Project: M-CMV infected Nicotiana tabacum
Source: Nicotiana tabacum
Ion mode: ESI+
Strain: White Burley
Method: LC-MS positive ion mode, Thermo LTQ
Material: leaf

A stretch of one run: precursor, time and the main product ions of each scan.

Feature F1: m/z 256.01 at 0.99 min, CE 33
idx	Product m/z	Relative intensity
1	123.85	999

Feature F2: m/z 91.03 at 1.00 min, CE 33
idx	Product m/z	Relative intensity
1	90.90	999
2	72.89	59
3	61.95	18
4	73.93	16
5	72.00	15

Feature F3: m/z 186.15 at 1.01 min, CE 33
idx	Product m/z	Relative intensity
1	83.91	999
2	142.04	432
3	168.00	250
4	168.96	230
5	167.01	190
6	109.94	96
7	170.04	65
8	139.07	61
9	156.93	53
10	143.07	27

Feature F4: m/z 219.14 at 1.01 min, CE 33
idx	Product m/z	Relative intensity
1	90.01	999
2	201.18	753
3	202.09	720
4	97.98	367
5	129.98	195
6	71.84	94
7	173.02	84
8	156.07	75
9	170.04	67
10	200.38	65

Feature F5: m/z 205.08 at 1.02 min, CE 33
idx	Product m/z	Relative intensity
1	186.99	999
2	185.98	449
3	170.03	317
4	169.11	91
5	149.04	63
6	188.09	58
7	145.02	22
8	177.08	16
9	174.12	15
10	133.13	14

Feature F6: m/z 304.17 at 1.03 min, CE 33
idx	Product m/z	Relative intensity
1	287.04	999
2	286.44	594
3	199.08	232
4	285.42	46
5	111.11	31
6	140.03	12
7	141.08	12
8	259.20	11

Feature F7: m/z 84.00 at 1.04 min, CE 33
idx	Product m/z	Relative intensity
1	83.93	999

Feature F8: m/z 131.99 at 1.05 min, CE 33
idx	Product m/z	Relative intensity
1	132.05	999
2	86.90	54
3	113.98	47
4	68.82	43
5	113.01	9

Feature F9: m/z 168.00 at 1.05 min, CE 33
idx	Product m/z	Relative intensity
1	150.03	999

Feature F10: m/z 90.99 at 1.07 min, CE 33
idx	Product m/z	Relative intensity
1	90.90	999
2	72.96	75
3	61.89	20
4	73.98	18

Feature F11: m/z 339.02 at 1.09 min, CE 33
idx	Product m/z	Relative intensity
1	169.97	999
2	124.04	60
3	153.08	49

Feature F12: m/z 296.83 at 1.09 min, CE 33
idx	Product m/z	Relative intensity
1	149.16	999
2	279.18	292
3	281.06	171
4	278.31	130
5	170.02	71
6	261.21	58
7	265.11	39
8	252.02	32
9	127.01	26
10	252.96	25
